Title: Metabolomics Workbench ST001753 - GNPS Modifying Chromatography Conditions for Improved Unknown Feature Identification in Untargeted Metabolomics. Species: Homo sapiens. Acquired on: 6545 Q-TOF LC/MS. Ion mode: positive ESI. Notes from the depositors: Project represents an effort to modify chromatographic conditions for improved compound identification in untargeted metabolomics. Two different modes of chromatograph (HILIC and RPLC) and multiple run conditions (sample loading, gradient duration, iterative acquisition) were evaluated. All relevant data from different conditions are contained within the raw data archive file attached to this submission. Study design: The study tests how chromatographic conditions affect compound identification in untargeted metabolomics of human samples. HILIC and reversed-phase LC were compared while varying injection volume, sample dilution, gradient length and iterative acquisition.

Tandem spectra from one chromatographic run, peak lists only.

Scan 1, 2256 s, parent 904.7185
mz 46.0651 rel 6 | mz 184.0721 rel 59 | mz 904.7131 rel 100

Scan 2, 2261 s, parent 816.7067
mz 184.0728 rel 100 | mz 185.0757 rel 9 | mz 816.7007 rel 42

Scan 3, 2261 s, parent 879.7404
mz 184.0729 rel 23 | mz 185.0751 rel 3 | mz 879.7353 rel 100

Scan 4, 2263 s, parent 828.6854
mz 184.0727 rel 100 | mz 828.6809 rel 22

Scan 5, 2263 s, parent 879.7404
mz 184.0724 rel 18 | mz 185.0753 rel 2 | mz 879.7361 rel 100

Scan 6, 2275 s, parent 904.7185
mz 46.0654 rel 11 | mz 184.0722 rel 62 | mz 904.7144 rel 100

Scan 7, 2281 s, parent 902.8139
mz 46.0655 rel 100 | mz 184.0729 rel 4 | mz 575.5007 rel 5 | mz 902.8145 rel 6

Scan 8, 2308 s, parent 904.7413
mz 46.0654 rel 26 | mz 184.0724 rel 100 | mz 277.2144 rel 14 | mz 491.3732 rel 6 | mz 493.3865 rel 6 | mz 505.3898 rel 5 | mz 507.4023 rel 17 | mz 531.4034 rel 10 |
mz 533.4173 rel 9 | mz 575.5010 rel 33 | mz 587.4614 rel 8 | mz 589.4824 rel 13 | mz 613.4819 rel 17 | mz 615.4919 rel 13 | mz 769.6292 rel 6 | mz 851.7094 rel 11 |
mz 869.7200 rel 29 | mz 870.7286 rel 5

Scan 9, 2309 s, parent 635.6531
mz 44.0494 rel 2 | mz 266.2821 rel 32 | mz 267.2861 rel 20 | mz 284.2945 rel 9 | mz 285.2951 rel 5 | mz 368.3857 rel 6 | mz 369.3906 rel 9 | mz 617.6411 rel 43 |
mz 618.6439 rel 3 | mz 635.6523 rel 100

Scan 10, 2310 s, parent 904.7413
mz 46.0656 rel 21 | mz 184.0724 rel 100 | mz 277.2144 rel 12 | mz 491.3699 rel 6 | mz 505.3882 rel 10 | mz 507.4013 rel 11 | mz 531.4020 rel 11 | mz 533.4183 rel 10 |
mz 575.5020 rel 42 | mz 576.5082 rel 7 | mz 587.4656 rel 8 | mz 589.4814 rel 19 | mz 613.4816 rel 25 | mz 615.4998 rel 12 | mz 769.6294 rel 11 | mz 851.7079 rel 16 |
mz 869.7225 rel 38 | mz 870.7214 rel 10

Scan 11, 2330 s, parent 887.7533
mz 261.2190 rel 10 | mz 571.4725 rel 6 | mz 572.4753 rel 8 | mz 573.4877 rel 4 | mz 574.4911 rel 9 | mz 597.4829 rel 6 | mz 598.4894 rel 15 | mz 627.5237 rel 6 |
mz 852.7134 rel 100 | mz 853.7169 rel 10

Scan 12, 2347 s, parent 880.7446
mz 184.0726 rel 14 | mz 185.0750 rel 1 | mz 283.0184 rel 1 | mz 589.4836 rel 1 | mz 602.5239 rel 1 | mz 603.5201 rel 1 | mz 621.4839 rel 1 | mz 880.7396 rel 100

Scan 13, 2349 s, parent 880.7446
mz 184.0724 rel 12 | mz 600.4938 rel 1 | mz 603.5225 rel 1 | mz 880.7403 rel 100

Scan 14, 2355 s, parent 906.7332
mz 184.0724 rel 53 | mz 906.7285 rel 100

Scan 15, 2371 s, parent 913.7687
mz 261.2203 rel 6 | mz 597.4855 rel 8 | mz 598.4897 rel 15 | mz 600.5087 rel 5 | mz 878.7301 rel 100 | mz 879.7322 rel 15

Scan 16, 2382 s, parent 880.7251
mz 184.0725 rel 53 | mz 603.5333 rel 4 | mz 880.7204 rel 100

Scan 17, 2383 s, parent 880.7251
mz 184.0726 rel 56 | mz 603.5306 rel 3 | mz 880.7200 rel 100

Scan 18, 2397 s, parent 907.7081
mz 86.0964 rel 1 | mz 104.1063 rel 1 | mz 184.0732 rel 19 | mz 185.0736 rel 2 | mz 333.2018 rel 1 | mz 493.3875 rel 1 | mz 494.3871 rel 1 | mz 578.5148 rel 1 |
mz 616.4995 rel 1 | mz 627.4807 rel 1 | mz 630.5490 rel 1 | mz 647.4950 rel 1 | mz 651.4572 rel 1 | mz 872.7369 rel 2 | mz 873.7436 rel 1 | mz 907.7087 rel 100

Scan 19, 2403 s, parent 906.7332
mz 184.0728 rel 53 | mz 277.2156 rel 5 | mz 467.3699 rel 7 | mz 493.3888 rel 6 | mz 577.5153 rel 11 | mz 589.4844 rel 9 | mz 615.4948 rel 9 | mz 628.5327 rel 4 |
mz 629.5415 rel 6 | mz 853.7223 rel 2 | mz 871.7369 rel 11 | mz 906.7289 rel 100

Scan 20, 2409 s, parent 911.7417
mz 259.2041 rel 5 | mz 261.2166 rel 2 | mz 283.0176 rel 4 | mz 284.0208 rel 4 | mz 285.0218 rel 3 | mz 573.4848 rel 2 | mz 574.4878 rel 6 | mz 575.4989 rel 9 |
mz 576.5037 rel 16 | mz 595.4707 rel 4 | mz 596.4693 rel 3 | mz 597.4867 rel 3 | mz 601.5212 rel 2 | mz 620.4717 rel 2 | mz 651.5341 rel 4 | mz 876.7154 rel 19 |
mz 877.7256 rel 29 | mz 911.7283 rel 100

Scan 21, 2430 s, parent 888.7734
mz 243.2093 rel 7 | mz 261.2195 rel 28 | mz 571.4713 rel 19 | mz 573.4855 rel 10 | mz 575.5013 rel 21 | mz 576.5067 rel 4 | mz 597.4841 rel 13 | mz 599.5024 rel 19 |
mz 627.5323 rel 5 | mz 628.5358 rel 35 | mz 835.7151 rel 6 | mz 853.7250 rel 100 | mz 854.7284 rel 24

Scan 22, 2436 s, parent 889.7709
mz 243.2108 rel 5 | mz 261.2200 rel 20 | mz 262.2245 rel 7 | mz 571.4684 rel 5 | mz 572.4763 rel 13 | mz 574.4894 rel 9 | mz 575.5003 rel 7 | mz 576.5040 rel 12 |
mz 597.4882 rel 5 | mz 598.4898 rel 5 | mz 599.5024 rel 8 | mz 600.5075 rel 13 | mz 629.5405 rel 10 | mz 836.7191 rel 5 | mz 854.7299 rel 100 | mz 855.7339 rel 12

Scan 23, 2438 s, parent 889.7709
mz 243.2091 rel 5 | mz 261.2206 rel 14 | mz 262.2240 rel 8 | mz 571.4678 rel 5 | mz 572.4724 rel 8 | mz 573.4843 rel 5 | mz 574.4910 rel 8 | mz 575.5011 rel 6 |
mz 576.5060 rel 11 | mz 598.4900 rel 11 | mz 599.4995 rel 6 | mz 600.5048 rel 12 | mz 629.5388 rel 5 | mz 854.7294 rel 100 | mz 855.7285 rel 9

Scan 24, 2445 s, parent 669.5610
mz 95.0843 rel 5 | mz 135.1157 rel 4 | mz 147.1154 rel 6 | mz 149.1319 rel 4 | mz 161.1325 rel 12 | mz 175.1465 rel 7 | mz 203.1792 rel 4 | mz 259.2381 rel 5 |
mz 301.2149 rel 8 | mz 369.3508 rel 100 | mz 370.3558 rel 11 | mz 669.5592 rel 31

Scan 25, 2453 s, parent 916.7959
mz 46.0656 rel 100 | mz 261.2200 rel 8 | mz 573.4789 rel 5 | mz 575.5029 rel 5 | mz 597.4864 rel 4 | mz 853.7234 rel 14 | mz 881.7498 rel 15 | mz 916.7912 rel 27

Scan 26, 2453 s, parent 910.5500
mz 167.0842 rel 1 | mz 184.0706 rel 1 | mz 263.2353 rel 1 | mz 283.0177 rel 15 | mz 284.0219 rel 3 | mz 291.2090 rel 2 | mz 309.2196 rel 4 | mz 341.3029 rel 1 |
mz 549.4846 rel 7 | mz 550.4937 rel 1 | mz 575.5004 rel 1 | mz 577.5054 rel 1 | mz 628.5416 rel 2 | mz 650.5181 rel 7 | mz 651.5305 rel 1 | mz 875.7082 rel 7 |
mz 893.6982 rel 1 | mz 910.5466 rel 100

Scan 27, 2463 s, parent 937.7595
mz 265.1923 rel 8 | mz 283.2042 rel 14 | mz 285.2176 rel 10 | mz 309.2176 rel 9 | mz 574.4873 rel 9 | mz 575.5006 rel 31 | mz 576.5052 rel 42 | mz 599.5027 rel 17 |
mz 600.5058 rel 24 | mz 601.5184 rel 40 | mz 602.5201 rel 59 | mz 603.5212 rel 10 | mz 620.4774 rel 10 | mz 621.4824 rel 10 | mz 622.4905 rel 19 | mz 623.4885 rel 8 |
mz 902.7283 rel 100 | mz 903.7393 rel 62

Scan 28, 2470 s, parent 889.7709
mz 261.2198 rel 8 | mz 262.2231 rel 5 | mz 573.4844 rel 4 | mz 574.4894 rel 9 | mz 575.5001 rel 7 | mz 576.5062 rel 13 | mz 597.4872 rel 9 | mz 598.4879 rel 20 |
mz 629.5385 rel 4 | mz 836.7187 rel 6 | mz 854.7300 rel 100 | mz 855.7321 rel 10

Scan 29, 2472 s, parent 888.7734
mz 261.2209 rel 11 | mz 573.4866 rel 13 | mz 575.5027 rel 21 | mz 597.4854 rel 23 | mz 598.4902 rel 4 | mz 628.5366 rel 11 | mz 835.7142 rel 5 | mz 853.7272 rel 100 |
mz 854.7288 rel 19

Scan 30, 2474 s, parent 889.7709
mz 261.2193 rel 9 | mz 262.2224 rel 7 | mz 573.4888 rel 4 | mz 574.4884 rel 8 | mz 575.5021 rel 7 | mz 576.5048 rel 13 | mz 597.4883 rel 7 | mz 598.4888 rel 19 |
mz 629.5410 rel 4 | mz 836.7181 rel 7 | mz 854.7301 rel 100 | mz 855.7306 rel 9

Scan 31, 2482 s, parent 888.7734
mz 261.2206 rel 12 | mz 341.3029 rel 6 | mz 571.4716 rel 5 | mz 573.4860 rel 11 | mz 575.5030 rel 18 | mz 597.4856 rel 21 | mz 599.5010 rel 5 | mz 627.5325 rel 7 |
mz 628.5355 rel 40 | mz 629.5378 rel 7 | mz 835.7162 rel 5 | mz 853.7246 rel 100 | mz 854.7309 rel 18

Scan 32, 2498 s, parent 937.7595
mz 213.1627 rel 6 | mz 309.2199 rel 17 | mz 310.2218 rel 10 | mz 573.4765 rel 6 | mz 574.4852 rel 11 | mz 575.5018 rel 71 | mz 576.5041 rel 100 | mz 577.5164 rel 7 |
mz 600.5105 rel 7 | mz 601.5123 rel 10 | mz 602.5189 rel 7 | mz 621.4841 rel 8 | mz 622.4891 rel 8 | mz 623.4966 rel 7 | mz 646.4948 rel 7 | mz 884.7194 rel 7 |
mz 902.7284 rel 64 | mz 903.7388 rel 45

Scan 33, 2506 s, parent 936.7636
mz 201.1613 rel 4 | mz 267.2097 rel 5 | mz 291.2093 rel 6 | mz 309.2200 rel 28 | mz 310.2266 rel 6 | mz 313.2736 rel 5 | mz 337.2711 rel 4 | mz 573.4827 rel 4 |
mz 575.5018 rel 100 | mz 576.5054 rel 13 | mz 599.5032 rel 7 | mz 621.4864 rel 9 | mz 645.4854 rel 9 | mz 901.7253 rel 49 | mz 902.7333 rel 11

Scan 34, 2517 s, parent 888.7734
mz 241.1923 rel 6 | mz 259.2042 rel 23 | mz 342.3098 rel 5 | mz 571.4675 rel 21 | mz 572.4677 rel 4 | mz 577.5201 rel 13 | mz 597.4877 rel 17 | mz 627.5323 rel 9 |
mz 628.5378 rel 46 | mz 629.5421 rel 16 | mz 853.7265 rel 100 | mz 854.7297 rel 23

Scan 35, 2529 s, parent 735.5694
mz 46.0656 rel 10 | mz 263.2353 rel 2 | mz 367.2240 rel 7 | mz 370.3554 rel 2 | mz 437.3584 rel 3 | mz 439.3766 rel 32 | mz 491.4067 rel 6 | mz 519.4399 rel 37 |
mz 547.4708 rel 5 | mz 735.5671 rel 100

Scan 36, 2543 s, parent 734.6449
mz 46.0653 rel 100 | mz 369.3507 rel 25 | mz 370.3542 rel 4

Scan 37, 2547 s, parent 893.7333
mz 179.1420 rel 16 | mz 277.2154 rel 45 | mz 278.2200 rel 5 | mz 599.5007 rel 77 | mz 600.5049 rel 12 | mz 611.4666 rel 8 | mz 613.4805 rel 100 | mz 614.4854 rel 19 |
mz 615.4956 rel 9

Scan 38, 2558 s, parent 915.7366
mz 241.1911 rel 4 | mz 259.2056 rel 10 | mz 576.5106 rel 7 | mz 597.4836 rel 6 | mz 598.4900 rel 13 | mz 599.4986 rel 4 | mz 603.5350 rel 4 | mz 604.5397 rel 12 |
mz 623.5001 rel 4 | mz 624.5083 rel 6 | mz 880.7451 rel 100 | mz 881.7454 rel 7

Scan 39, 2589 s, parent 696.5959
mz 293.2104 rel 16 | mz 369.3508 rel 100 | mz 370.3544 rel 12

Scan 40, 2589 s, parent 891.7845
mz 163.1481 rel 5 | mz 226.9516 rel 7 | mz 243.2098 rel 6 | mz 261.2203 rel 58 | mz 262.2236 rel 24 | mz 573.4857 rel 16 | mz 574.4905 rel 32 | mz 575.4994 rel 5 |
mz 577.5166 rel 12 | mz 578.5187 rel 21 | mz 599.5032 rel 15 | mz 600.5050 rel 38 | mz 601.5134 rel 7 | mz 602.5210 rel 8 | mz 838.7318 rel 6 | mz 856.7452 rel 100 |
mz 857.7515 rel 11

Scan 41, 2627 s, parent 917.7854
mz 46.0655 rel 31 | mz 243.2106 rel 11 | mz 261.2198 rel 20 | mz 262.2223 rel 14 | mz 339.2869 rel 4 | mz 599.4984 rel 23 | mz 600.5065 rel 36 | mz 601.5172 rel 13 |
mz 602.5213 rel 8 | mz 603.5287 rel 9 | mz 604.5400 rel 15 | mz 855.7447 rel 5 | mz 882.7622 rel 100 | mz 883.7626 rel 15

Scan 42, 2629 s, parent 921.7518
mz 639.4936 rel 1 | mz 921.7499 rel 100

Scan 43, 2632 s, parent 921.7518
mz 639.4938 rel 1 | mz 921.7498 rel 100

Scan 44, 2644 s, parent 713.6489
mz 439.3760 rel 28 | mz 440.3812 rel 42 | mz 467.4077 rel 31 | mz 468.4119 rel 57 | mz 495.4388 rel 38 | mz 496.4424 rel 100 | mz 497.4472 rel 8 | mz 524.4728 rel 7

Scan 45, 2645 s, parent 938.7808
mz 225.1615 rel 4 | mz 283.2041 rel 9 | mz 291.2097 rel 6 | mz 309.2198 rel 18 | mz 339.2879 rel 4 | mz 575.5027 rel 17 | mz 577.5171 rel 100 | mz 578.5197 rel 10 |
mz 603.5342 rel 12 | mz 621.4874 rel 8 | mz 647.5026 rel 11 | mz 903.7424 rel 46 | mz 904.7437 rel 7

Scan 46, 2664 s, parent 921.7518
mz 639.4968 rel 1 | mz 921.7518 rel 100

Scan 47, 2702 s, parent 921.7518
mz 46.0655 rel 1 | mz 921.7485 rel 100

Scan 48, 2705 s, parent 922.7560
mz 74.0956 rel 1 | mz 81.0699 rel 1 | mz 325.0001 rel 1 | mz 922.7523 rel 100

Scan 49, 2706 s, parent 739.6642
mz 95.0856 rel 4 | mz 439.3773 rel 40 | mz 440.3802 rel 58 | mz 467.4063 rel 8 | mz 468.4124 rel 10 | mz 493.4224 rel 10 | mz 494.4263 rel 19 | mz 521.4546 rel 37 |
mz 522.4595 rel 100 | mz 523.4628 rel 7 | mz 549.4844 rel 7 | mz 550.4905 rel 14 | mz 739.6585 rel 14

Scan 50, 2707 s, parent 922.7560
mz 46.0656 rel 1 | mz 57.0694 rel 1 | mz 74.0968 rel 1 | mz 201.0998 rel 1 | mz 573.4758 rel 1 | mz 603.5286 rel 1 | mz 604.5215 rel 1 | mz 854.5219 rel 1 |
mz 922.7519 rel 100

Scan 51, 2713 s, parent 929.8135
mz 46.0655 rel 100 | mz 603.5315 rel 4 | mz 631.4915 rel 5

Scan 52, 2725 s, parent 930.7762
mz 46.0656 rel 100 | mz 47.0688 rel 25 | mz 603.5337 rel 9 | mz 629.4724 rel 6 | mz 653.5540 rel 4 | mz 895.7375 rel 8 | mz 913.7469 rel 5

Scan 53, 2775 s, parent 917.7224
mz 46.0654 rel 32 | mz 132.0886 rel 2 | mz 147.1205 rel 1 | mz 290.1132 rel 1 | mz 601.5120 rel 3 | mz 603.5306 rel 1 | mz 668.7705 rel 1 | mz 882.7558 rel 7 |
mz 883.7692 rel 2 | mz 917.7201 rel 100

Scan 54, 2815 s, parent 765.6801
mz 57.0701 rel 6 | mz 263.2348 rel 10 | mz 465.3920 rel 17 | mz 466.3962 rel 22 | mz 467.4071 rel 50 | mz 468.4117 rel 100 | mz 491.4078 rel 50 | mz 492.4117 rel 91 |
mz 519.4405 rel 7 | mz 520.4426 rel 18 | mz 547.4727 rel 9 | mz 548.4731 rel 16 | mz 575.5013 rel 22 | mz 576.5054 rel 68 | mz 577.5133 rel 9 | mz 578.5206 rel 6 |
mz 604.5375 rel 7 | mz 765.6798 rel 39

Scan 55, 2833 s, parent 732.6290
mz 46.0652 rel 100 | mz 135.1158 rel 5 | mz 301.2159 rel 4 | mz 319.2256 rel 14 | mz 369.3498 rel 36 | mz 370.3486 rel 4 | mz 732.6295 rel 13

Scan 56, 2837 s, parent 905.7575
mz 47.0682 rel 1 | mz 60.0638 rel 1 | mz 67.0525 rel 1 | mz 72.0791 rel 2 | mz 74.0964 rel 15 | mz 137.1306 rel 1 | mz 226.9509 rel 2 | mz 294.9876 rel 1 |
mz 329.2363 rel 1 | mz 577.5125 rel 1 | mz 599.4946 rel 1 | mz 607.5514 rel 1 | mz 608.4830 rel 2 | mz 625.5071 rel 1 | mz 627.5354 rel 1 | mz 628.5370 rel 1 |
mz 629.5464 rel 2 | mz 905.7557 rel 100

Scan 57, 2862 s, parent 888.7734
mz 179.1441 rel 12 | mz 277.2151 rel 82 | mz 278.2160 rel 6 | mz 575.5024 rel 8 | mz 577.5165 rel 59 | mz 578.5195 rel 14 | mz 589.4883 rel 69 | mz 590.4845 rel 20 |
mz 591.5323 rel 23 | mz 601.5145 rel 28 | mz 603.5302 rel 9 | mz 604.5310 rel 6 | mz 615.4412 rel 6 | mz 615.4946 rel 100 | mz 616.4977 rel 12 | mz 629.5478 rel 9 |
mz 871.7365 rel 51 | mz 872.7387 rel 17

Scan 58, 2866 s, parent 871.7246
mz 95.0861 rel 3 | mz 100.1110 rel 5 | mz 179.1421 rel 18 | mz 277.2150 rel 64 | mz 313.2693 rel 4 | mz 577.5172 rel 52 | mz 578.5192 rel 8 | mz 589.4812 rel 40 |
mz 590.4836 rel 4 | mz 615.4954 rel 62 | mz 616.4984 rel 9 | mz 871.7152 rel 100

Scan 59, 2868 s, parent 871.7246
mz 57.0690 rel 4 | mz 100.1107 rel 3 | mz 149.1325 rel 3 | mz 179.1419 rel 11 | mz 277.2155 rel 63 | mz 278.2192 rel 3 | mz 577.5182 rel 58 | mz 578.5248 rel 10 |
mz 589.4803 rel 40 | mz 590.4830 rel 6 | mz 615.4973 rel 58 | mz 616.5037 rel 10 | mz 871.7147 rel 100

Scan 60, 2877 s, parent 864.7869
mz 46.0654 rel 12 | mz 287.2334 rel 9 | mz 519.4379 rel 17 | mz 551.4962 rel 14 | mz 565.4802 rel 100 | mz 566.4842 rel 12 | mz 567.4391 rel 9 | mz 569.4532 rel 8 |
mz 577.5132 rel 29 | mz 578.5090 rel 8 | mz 591.4974 rel 38 | mz 592.4930 rel 11 | mz 604.5342 rel 10 | mz 605.5453 rel 32 | mz 621.4928 rel 9 | mz 796.6502 rel 19 |
mz 847.6826 rel 10 | mz 864.7943 rel 88

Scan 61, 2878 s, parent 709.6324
mz 46.0657 rel 100 | mz 47.0692 rel 8 | mz 295.2246 rel 8 | mz 296.2295 rel 7 | mz 369.3509 rel 14 | mz 370.3539 rel 13 | mz 709.6299 rel 8

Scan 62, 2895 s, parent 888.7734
mz 85.1027 rel 5 | mz 95.0837 rel 5 | mz 277.2155 rel 40 | mz 283.0129 rel 5 | mz 575.5040 rel 8 | mz 577.5195 rel 54 | mz 578.5165 rel 10 | mz 589.4973 rel 54 |
mz 590.4974 rel 10 | mz 591.5314 rel 31 | mz 601.5190 rel 34 | mz 603.5364 rel 11 | mz 615.4973 rel 100 | mz 616.5018 rel 17 | mz 629.5544 rel 6 | mz 747.6160 rel 5 |
mz 871.7373 rel 45 | mz 872.7380 rel 8

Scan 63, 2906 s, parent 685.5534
mz 46.0657 rel 4 | mz 90.9751 rel 1 | mz 226.9386 rel 2 | mz 253.1967 rel 1 | mz 317.2090 rel 13 | mz 318.2110 rel 1 | mz 325.7392 rel 1 | mz 341.0152 rel 1 |
mz 356.0658 rel 2 | mz 430.0830 rel 1 | mz 571.7747 rel 1 | mz 609.7369 rel 1 | mz 617.5099 rel 1 | mz 685.5517 rel 100

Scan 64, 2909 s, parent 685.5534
mz 43.0540 rel 2 | mz 221.0796 rel 1 | mz 317.2072 rel 17 | mz 429.0921 rel 1 | mz 431.0780 rel 2 | mz 469.2557 rel 1 | mz 489.0527 rel 2 | mz 548.2882 rel 1 |
mz 618.2385 rel 1 | mz 667.3836 rel 2 | mz 685.5506 rel 100

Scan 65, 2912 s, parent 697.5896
mz 123.1171 rel 3 | mz 147.9468 rel 1 | mz 200.9555 rel 1 | mz 226.9524 rel 1 | mz 287.2566 rel 1 | mz 311.2929 rel 2 | mz 327.2283 rel 1 | mz 329.2414 rel 10 |
mz 370.3540 rel 1 | mz 427.4953 rel 1 | mz 483.7373 rel 1 | mz 506.9175 rel 1 | mz 577.3423 rel 1 | mz 617.4512 rel 1 | mz 637.3059 rel 1 | mz 657.1819 rel 2 |
mz 697.5873 rel 100

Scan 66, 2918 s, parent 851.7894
mz 550.4890 rel 10 | mz 551.5021 rel 29 | mz 552.5052 rel 56 | mz 577.5175 rel 43 | mz 578.5208 rel 100 | mz 579.5258 rel 9 | mz 851.7865 rel 38

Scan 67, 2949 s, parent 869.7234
mz 46.0653 rel 25 | mz 95.0483 rel 2 | mz 293.2051 rel 2 | mz 613.4752 rel 1 | mz 869.7182 rel 100

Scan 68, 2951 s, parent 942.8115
mz 46.0651 rel 100 | mz 201.1616 rel 6 | mz 215.1429 rel 5 | mz 277.2110 rel 8 | mz 285.2190 rel 6 | mz 603.5309 rel 18 | mz 604.5369 rel 6 | mz 605.5505 rel 19 |
mz 606.5494 rel 7 | mz 615.5018 rel 19 | mz 623.5020 rel 5 | mz 625.5179 rel 9 | mz 897.7578 rel 7 | mz 907.7646 rel 9 | mz 942.8089 rel 70

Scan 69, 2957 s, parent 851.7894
mz 550.4896 rel 17 | mz 551.5029 rel 39 | mz 552.5038 rel 82 | mz 577.5165 rel 58 | mz 578.5209 rel 100 | mz 579.5314 rel 6 | mz 580.5358 rel 9 | mz 605.5553 rel 4 |
mz 851.7863 rel 43

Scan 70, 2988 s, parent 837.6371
mz 128.1063 rel 5 | mz 184.0699 rel 1 | mz 226.9436 rel 2 | mz 242.9538 rel 1 | mz 267.2993 rel 1 | mz 385.3064 rel 1 | mz 498.8959 rel 1 | mz 503.8894 rel 1 |
mz 565.4706 rel 1 | mz 565.5061 rel 1 | mz 627.5409 rel 1 | mz 812.0208 rel 1 | mz 812.5409 rel 1 | mz 837.6368 rel 100

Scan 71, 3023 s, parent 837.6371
mz 128.1076 rel 5 | mz 129.1076 rel 1 | mz 158.9639 rel 2 | mz 184.0716 rel 4 | mz 226.9550 rel 1 | mz 304.2834 rel 3 | mz 317.2051 rel 1 | mz 520.2215 rel 2 |
mz 537.4703 rel 1 | mz 577.5239 rel 1 | mz 601.4974 rel 1 | mz 612.2991 rel 1 | mz 622.9898 rel 1 | mz 649.4341 rel 2 | mz 656.8393 rel 1 | mz 701.4370 rel 1 |
mz 778.6094 rel 2 | mz 837.6355 rel 100

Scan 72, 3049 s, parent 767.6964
mz 467.4084 rel 47 | mz 468.4107 rel 67 | mz 469.4156 rel 8 | mz 493.4221 rel 17 | mz 494.4260 rel 34 | mz 495.4370 rel 14 | mz 496.4432 rel 29 | mz 521.4550 rel 46 |
mz 522.4581 rel 100 | mz 523.4575 rel 10 | mz 549.4855 rel 37 | mz 550.4888 rel 82 | mz 551.4920 rel 5 | mz 578.5212 rel 7 | mz 767.6940 rel 25

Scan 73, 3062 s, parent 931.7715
mz 56.0572 rel 2 | mz 64.9758 rel 2 | mz 74.0966 rel 12 | mz 100.1134 rel 2 | mz 158.9595 rel 1 | mz 183.1136 rel 1 | mz 226.0657 rel 2 | mz 265.2502 rel 1 |
mz 430.9042 rel 1 | mz 572.4724 rel 1 | mz 602.5204 rel 1 | mz 649.5073 rel 1 | mz 843.4868 rel 1 | mz 851.2867 rel 1 | mz 854.7117 rel 1 | mz 856.4221 rel 1 |
mz 890.7676 rel 1 | mz 931.7653 rel 100

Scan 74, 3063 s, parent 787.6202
mz 64.9772 rel 1 | mz 86.0969 rel 4 | mz 169.0967 rel 2 | mz 184.0735 rel 17 | mz 185.0765 rel 5 | mz 228.9567 rel 2 | mz 288.3007 rel 1 | mz 354.1833 rel 1 |
mz 361.2663 rel 2 | mz 367.0218 rel 2 | mz 446.3078 rel 2 | mz 447.9070 rel 2 | mz 516.8237 rel 2 | mz 548.2634 rel 1 | mz 615.6412 rel 2 | mz 746.9832 rel 2 |
mz 770.4474 rel 1 | mz 787.6180 rel 100
